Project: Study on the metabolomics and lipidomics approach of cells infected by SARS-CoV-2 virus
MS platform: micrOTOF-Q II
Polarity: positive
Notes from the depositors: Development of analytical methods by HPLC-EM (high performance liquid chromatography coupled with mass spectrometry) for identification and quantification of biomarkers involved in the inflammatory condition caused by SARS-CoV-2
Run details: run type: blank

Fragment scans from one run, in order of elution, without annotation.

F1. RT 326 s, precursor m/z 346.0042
96.9860, 15
97.0704, 14
100.9529, 16
111.0855, 14
112.0937, 100
115.9762, 15
133.9902, 16
137.0399, 20
146.9642, 14
158.0105, 18
186.0127, 16
258.0324, 48
302.0172, 79
303.0374, 17

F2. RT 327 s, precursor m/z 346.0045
95.0567, 46
96.0629, 28
97.0748, 54
99.1132, 31
106.9483, 29
112.0940, 100
114.9348, 32
116.1086, 28
116.9556, 27
144.9843, 28
170.9827, 30
302.0179, 66
304.9340, 27
328.2246, 35

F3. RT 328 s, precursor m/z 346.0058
97.0677, 91
111.0869, 15
112.0942, 64
127.0878, 16
132.0019, 18
145.0024, 25
145.9995, 24
258.0322, 41
259.0279, 23
285.0230, 16
287.3448, 12
302.0230, 100
303.0197, 55
327.1925, 20

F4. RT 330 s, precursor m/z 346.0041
96.9468, 18
97.0720, 46
98.0746, 18
99.9913, 19
101.9644, 19
112.1024, 21
112.9849, 21
113.1041, 18
114.9704, 19
115.9754, 19
143.9455, 19
258.0316, 41
302.0205, 100
327.1994, 32

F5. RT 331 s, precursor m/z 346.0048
97.0698, 66
99.0912, 16
111.0892, 50
112.0926, 91
125.9671, 18
130.9648, 21
133.9837, 31
144.9744, 21
156.0054, 28
257.0477, 22
302.0197, 100
303.0237, 44
330.3219, 19
342.1944, 12

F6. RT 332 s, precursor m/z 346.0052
95.0578, 14
97.0725, 28
98.0858, 20
100.9518, 10
111.0186, 13
111.0854, 17
112.1043, 29
118.9303, 10
133.0749, 11
133.9859, 8
156.9972, 10
258.0220, 13
302.0111, 100
303.0126, 32

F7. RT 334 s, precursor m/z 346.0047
98.0825, 21
99.0910, 18
100.0845, 16
111.0896, 30
112.0934, 70
113.0999, 22
115.9783, 15
130.9783, 22
162.0074, 13
258.0283, 49
299.0453, 12
300.0021, 25
302.0191, 100
303.0135, 27

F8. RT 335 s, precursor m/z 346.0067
97.0729, 57
97.9593, 10
99.0830, 28
101.9632, 12
111.0822, 13
112.0954, 100
113.0860, 13
119.0735, 12
120.9777, 11
155.1319, 9
167.0001, 14
258.0257, 36
259.9817, 11
302.0173, 66

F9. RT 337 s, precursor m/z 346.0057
83.0520, 15
97.0688, 29
100.0837, 20
111.0946, 46
112.0913, 100
116.9911, 18
145.9854, 18
156.0974, 16
158.0078, 18
258.0314, 86
300.0520, 15
302.0181, 98
327.2059, 24
343.2102, 20

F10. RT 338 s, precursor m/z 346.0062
95.0557, 18
97.0687, 18
99.9447, 12
112.0920, 44
114.9258, 15
128.9859, 13
133.9910, 14
302.0195, 100
303.0121, 24
304.0973, 14
305.1231, 16
320.9338, 12
329.2766, 13
344.1695, 17

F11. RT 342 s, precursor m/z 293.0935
98.0901, 22
102.0509, 16
114.0536, 22
117.0590, 21
121.0241, 25
132.0608, 100
160.0643, 11
247.0783, 20

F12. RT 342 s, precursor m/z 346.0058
96.0664, 11
97.0670, 13
111.0944, 13
112.0969, 50
131.0038, 11
133.9933, 9
146.9883, 7
158.0016, 15
261.0215, 5
286.2522, 7
302.0193, 100
303.0275, 33
312.8163, 12
346.0082, 8

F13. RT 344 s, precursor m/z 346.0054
97.0704, 19
99.0813, 12
102.0500, 10
102.9375, 12
112.0958, 60
113.1008, 11
116.8550, 11
134.9524, 11
173.0716, 10
258.0177, 21
284.0320, 13
285.0073, 10
302.0177, 100
302.1473, 12

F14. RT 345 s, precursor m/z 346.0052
97.9575, 13
99.9654, 12
105.0649, 15
111.0932, 23
112.0978, 76
113.0985, 16
115.0794, 22
139.9990, 17
145.9905, 13
258.0280, 18
259.0919, 14
301.0295, 12
302.0199, 100
303.0167, 42

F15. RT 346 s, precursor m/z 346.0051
95.9491, 9
97.9690, 12
99.0813, 27
102.9707, 14
112.1004, 56
113.1018, 11
113.9591, 11
155.9959, 9
205.0110, 16
239.9566, 15
258.0313, 14
302.0156, 100
303.0233, 43
346.0009, 16

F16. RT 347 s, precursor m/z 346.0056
97.9668, 9
98.0744, 11
99.0921, 10
111.1000, 15
111.9986, 11
112.0963, 31
113.0982, 11
113.9584, 12
116.9444, 10
128.9817, 13
150.9917, 10
258.0263, 18
263.0341, 10
302.0185, 100

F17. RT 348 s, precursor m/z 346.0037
97.0632, 16
98.0801, 21
99.0841, 23
102.9694, 10
105.0684, 10
112.1002, 56
116.9517, 12
171.0166, 25
258.0307, 44
274.8893, 12
282.2221, 23
302.0179, 100
302.2051, 9
303.0063, 9

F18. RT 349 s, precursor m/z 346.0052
84.9562, 18
97.0709, 16
100.0895, 19
102.0467, 21
111.0920, 36
112.1167, 27
115.9816, 20
130.9738, 17
145.9900, 17
258.0313, 36
293.9007, 18
302.0119, 100
302.1289, 25
303.0052, 41

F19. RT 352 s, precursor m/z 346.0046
97.0795, 20
99.0835, 16
109.9503, 13
111.0843, 20
112.1010, 100
113.0876, 18
131.0698, 15
143.9932, 12
159.9657, 15
258.0128, 36
302.0197, 96
303.0069, 46
304.0363, 20
346.0016, 12

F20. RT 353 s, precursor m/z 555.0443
99.0818, 19
111.0106, 18
125.0031, 62
141.0095, 18
260.0538, 26
277.0195, 17
308.0724, 19
324.0624, 100
325.0564, 27
368.0385, 50
396.0386, 43
398.0147, 22
425.9029, 21
471.9723, 24

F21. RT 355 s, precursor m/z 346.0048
97.0662, 38
99.0855, 14
101.9598, 13
102.0686, 25
111.9703, 13
112.0941, 100
156.9963, 34
160.9695, 16
258.0225, 42
259.0490, 14
302.0188, 90
303.0074, 14
329.2002, 30
346.0075, 38

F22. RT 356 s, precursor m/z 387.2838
97.0557, 20
106.0695, 10
109.0671, 21
112.0696, 11
145.1142, 12
155.0039, 10
253.2000, 20
271.1933, 13
285.1565, 13
324.9986, 15
345.9952, 10
355.0170, 17
356.0225, 10
387.2893, 100

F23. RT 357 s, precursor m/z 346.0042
97.0696, 52
100.9452, 15
111.0866, 42
111.9806, 17
112.0922, 89
114.9389, 21
120.0381, 17
134.9902, 17
172.0153, 19
299.0451, 16
302.0216, 100
303.0939, 16
304.0148, 21
346.0075, 53

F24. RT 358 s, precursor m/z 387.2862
97.0576, 29
105.0653, 12
109.0682, 32
110.0685, 12
120.0849, 14
129.0482, 10
271.2050, 14
293.8892, 10
311.0225, 22
313.0971, 9
355.0621, 13
374.8609, 12
385.3398, 12
387.2871, 100

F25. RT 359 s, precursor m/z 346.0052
95.0578, 42
98.0951, 25
105.0284, 6
111.0934, 48
111.9630, 8
112.0994, 99
127.0254, 13
127.9341, 11
258.0214, 39
261.3176, 6
301.0229, 6
301.9145, 8
302.0109, 100
325.8228, 20

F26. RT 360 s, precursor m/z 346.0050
97.0818, 12
99.0940, 19
101.9758, 12
112.1018, 18
113.1002, 7
114.9679, 10
133.9525, 9
136.9774, 8
258.0249, 29
282.0142, 14
302.0151, 100
303.0122, 11
307.2057, 8
320.0279, 8

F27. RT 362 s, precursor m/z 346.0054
89.9339, 21
97.0680, 45
99.9424, 34
112.0981, 100
115.9820, 18
121.0576, 19
141.0125, 19
143.9653, 24
258.0221, 39
302.0143, 54
303.0275, 36
304.0124, 19
308.9075, 21
344.0369, 18

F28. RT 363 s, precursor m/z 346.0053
97.0699, 45
99.0848, 17
111.0804, 25
112.0943, 51
113.1022, 24
114.9690, 23
128.9805, 20
132.9795, 20
136.9725, 20
258.0297, 29
273.1485, 19
302.0248, 100
303.0161, 19
304.0269, 22

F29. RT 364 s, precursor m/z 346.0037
97.0726, 41
101.9640, 17
111.0853, 34
112.0963, 50
113.0890, 14
113.9634, 15
161.0051, 19
186.0049, 12
258.0177, 47
280.9767, 11
300.0204, 14
302.0175, 100
303.0140, 18
344.3528, 11

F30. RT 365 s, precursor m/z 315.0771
52.6972, 100
313.3362, 53
313.5567, 37

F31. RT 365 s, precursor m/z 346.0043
95.0571, 11
97.0673, 21
98.0821, 13
110.0707, 15
112.0915, 28
116.9844, 13
131.9622, 11
172.0271, 11
205.0785, 10
258.0968, 12
300.0098, 15
302.0166, 100
303.0121, 18
346.0037, 19

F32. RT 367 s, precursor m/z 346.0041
107.0786, 13
112.0998, 57
113.1012, 20
126.9743, 16
158.0216, 15
224.1668, 12
258.0258, 28
276.9530, 7
284.0127, 15
292.9496, 10
302.0163, 100
303.0105, 23
303.8437, 9
345.9995, 44

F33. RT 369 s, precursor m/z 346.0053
95.0538, 39
97.0727, 23
104.0611, 17
111.0795, 28
112.0961, 52
113.9549, 26
144.9942, 16
258.0112, 17
259.0206, 24
302.0154, 100
303.0231, 36
304.0645, 23
327.1331, 16
344.1945, 18

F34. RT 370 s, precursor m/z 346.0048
97.0819, 20
98.0447, 22
112.0967, 100
113.1109, 32
114.9364, 33
142.9991, 17
156.9767, 18
171.0155, 18
258.0605, 18
284.0215, 17
301.9260, 16
302.0290, 91
302.1272, 24
346.0074, 48

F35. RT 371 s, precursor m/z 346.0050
98.0808, 17
99.0942, 17
111.0963, 21
112.0978, 72
113.1050, 12
130.9600, 13
141.9801, 11
156.9915, 13
164.9666, 14
259.0532, 12
293.1549, 15
302.0204, 100
303.0367, 17
346.0017, 11

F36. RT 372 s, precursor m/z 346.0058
96.0608, 19
97.0716, 21
106.0709, 16
112.0959, 73
113.0940, 16
113.9843, 14
116.9835, 14
224.1445, 15
258.0383, 26
259.0255, 17
295.1853, 14
299.0599, 16
302.0123, 100
303.0128, 28

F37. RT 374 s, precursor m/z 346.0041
82.9398, 17
97.0752, 11
111.0815, 25
112.0997, 44
113.0953, 18
130.9559, 12
220.0073, 11
258.0154, 16
259.0235, 16
283.1129, 15
302.0186, 100
302.1454, 13
303.1349, 17
346.0049, 20

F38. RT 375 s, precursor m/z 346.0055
97.0721, 39
98.0839, 30
106.0653, 23
108.9621, 24
111.0868, 22
112.0980, 80
116.9753, 23
148.0370, 24
258.0420, 35
287.0579, 30
296.9507, 29
302.0112, 100
303.0139, 34
306.1401, 23

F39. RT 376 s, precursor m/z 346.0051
97.0825, 16
100.0874, 22
111.0837, 32
112.0926, 18
116.9857, 10
141.0928, 13
172.0295, 12
258.0352, 36
302.0175, 100
303.0199, 8
306.2346, 9
317.7933, 8
333.9742, 11
344.0020, 10

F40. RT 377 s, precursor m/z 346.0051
97.0690, 17
98.0811, 12
101.9510, 12
111.0951, 10
112.0963, 100
130.9565, 12
142.9886, 12
157.9730, 9
230.0309, 10
258.0350, 17
300.0171, 16
302.0196, 81
303.1126, 10
346.0071, 14

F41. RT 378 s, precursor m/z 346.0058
97.0695, 22
99.0883, 13
101.9655, 18
111.0918, 76
112.0996, 53
113.1154, 16
127.9762, 14
134.0101, 15
137.9809, 13
145.9902, 13
154.0045, 13
302.0101, 100
303.0248, 29
346.0040, 24

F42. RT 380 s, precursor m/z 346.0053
97.0672, 29
97.9248, 8
112.0966, 53
113.1247, 12
119.9679, 9
129.9903, 10
256.9192, 10
258.0269, 20
259.0206, 11
281.2133, 10
302.0116, 100
303.0093, 18
327.1746, 8
344.1300, 10

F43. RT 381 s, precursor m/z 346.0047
98.0719, 24
99.0878, 38
112.0938, 100
113.0519, 20
115.9781, 19
128.0378, 21
130.9673, 26
157.9845, 23
168.0484, 19
172.9699, 24
258.0288, 97
302.0211, 89
303.0298, 21
304.0307, 51

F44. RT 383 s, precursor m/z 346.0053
97.0736, 67
107.0487, 20
111.0888, 35
112.1074, 62
113.9875, 21
116.9887, 21
143.9886, 24
174.0059, 19
258.0259, 29
259.2145, 19
270.8575, 22
287.0190, 27
300.0167, 24
302.0112, 100

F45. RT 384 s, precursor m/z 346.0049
109.9499, 13
111.0824, 33
112.0955, 70
114.9858, 13
119.9741, 16
130.9689, 13
258.0227, 37
295.9449, 17
299.0600, 16
302.0226, 100
303.0162, 21
341.8970, 14
344.3441, 15
346.0087, 50

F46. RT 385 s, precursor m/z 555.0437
97.0030, 17
111.0096, 16
112.0161, 21
125.0170, 20
126.0085, 25
127.0173, 16
277.0262, 47
293.0424, 14
320.0192, 18
324.0528, 100
352.0432, 23
368.0445, 15
396.0490, 49
461.9608, 19

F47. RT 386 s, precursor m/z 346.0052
97.0693, 36
98.0733, 13
99.0891, 15
111.0932, 17
112.0992, 83
114.9617, 16
116.9726, 16
144.0314, 13
258.0294, 63
259.0521, 15
274.0806, 17
302.0194, 100
303.0153, 30
305.0277, 18

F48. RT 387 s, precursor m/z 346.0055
95.0567, 32
97.0694, 84
99.9415, 24
111.0920, 19
112.0957, 100
113.0267, 19
113.0964, 22
146.0237, 26
258.0378, 28
302.0139, 84
303.0312, 39
305.0284, 30
315.0694, 22
320.0428, 23

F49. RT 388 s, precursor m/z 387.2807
97.0579, 23
102.0903, 18
107.0462, 9
109.0592, 33
113.9584, 17
119.0803, 10
143.1378, 14
273.9521, 10
303.9691, 11
309.0446, 13
313.2009, 11
345.9705, 12
371.0424, 11
387.2841, 100

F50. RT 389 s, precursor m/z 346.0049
95.0534, 13
97.0655, 11
99.0886, 17
111.1011, 41
112.0954, 100
113.1202, 14
116.9762, 12
258.0320, 41
295.1857, 14
302.0146, 77
302.6697, 11
303.0302, 31
312.2077, 15
346.0093, 32

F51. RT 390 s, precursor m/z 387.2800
91.0553, 36
97.0595, 81
105.0797, 35
109.0591, 100
147.0817, 31
271.1913, 64
289.2108, 30
293.0225, 50
296.8087, 38
298.2905, 35
340.9990, 26
352.2319, 25
355.0423, 47
371.0182, 31

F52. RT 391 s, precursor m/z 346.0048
73.8953, 8
97.0627, 9
111.0876, 34
112.0964, 47
114.9657, 8
115.9843, 10
133.9863, 11
172.0244, 12
186.0458, 12
258.0384, 13
270.1992, 15
274.0113, 9
302.0192, 100
303.0328, 38

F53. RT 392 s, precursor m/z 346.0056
90.9444, 27
97.0674, 29
98.0796, 34
99.0946, 31
100.9481, 25
111.0869, 75
112.1110, 29
132.9391, 19
220.9934, 11
258.0254, 38
301.6894, 15
302.0215, 100
306.9428, 31
346.0047, 40

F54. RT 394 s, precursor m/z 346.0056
97.0645, 48
97.9708, 13
101.9540, 16
109.0692, 29
111.1003, 17
112.0971, 63
128.0092, 14
131.9734, 16
145.9892, 15
177.0002, 22
258.0067, 14
302.0250, 100
310.9895, 16
344.0152, 14

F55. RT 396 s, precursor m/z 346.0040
97.0797, 20
111.0880, 20
112.1007, 41
116.9852, 14
122.0910, 14
124.0276, 11
124.9991, 12
128.9478, 14
143.0161, 14
258.0141, 16
302.0154, 100
303.0136, 21
304.0331, 13
344.0309, 12

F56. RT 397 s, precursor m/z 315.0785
101.0165, 98
105.0228, 33
109.0686, 100
191.0645, 29
257.0868, 58
279.2542, 89
289.8484, 24
290.8809, 49

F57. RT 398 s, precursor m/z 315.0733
115.0468, 56
133.0670, 67
256.9977, 65
263.1521, 100

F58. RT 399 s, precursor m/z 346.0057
97.0721, 33
99.0844, 17
101.0920, 13
111.0860, 45
112.0965, 52
115.9820, 13
130.0115, 16
136.1071, 14
258.0182, 24
258.1094, 19
273.9174, 13
302.0194, 100
303.0115, 26
346.0036, 16

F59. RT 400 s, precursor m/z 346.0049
97.0716, 66
99.0790, 13
100.9514, 15
111.0866, 37
112.0978, 38
113.1021, 16
117.9872, 17
161.0121, 13
258.0392, 21
302.0193, 100
303.9902, 12
305.0201, 12
326.0149, 13
327.1667, 14

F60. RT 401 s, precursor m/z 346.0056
97.0734, 49
99.9391, 29
100.9561, 30
105.0283, 32
112.0941, 32
113.0938, 48
117.9535, 30
131.9679, 35
145.9739, 29
156.9984, 23
212.0168, 30
258.0238, 62
302.0154, 100
303.0286, 43
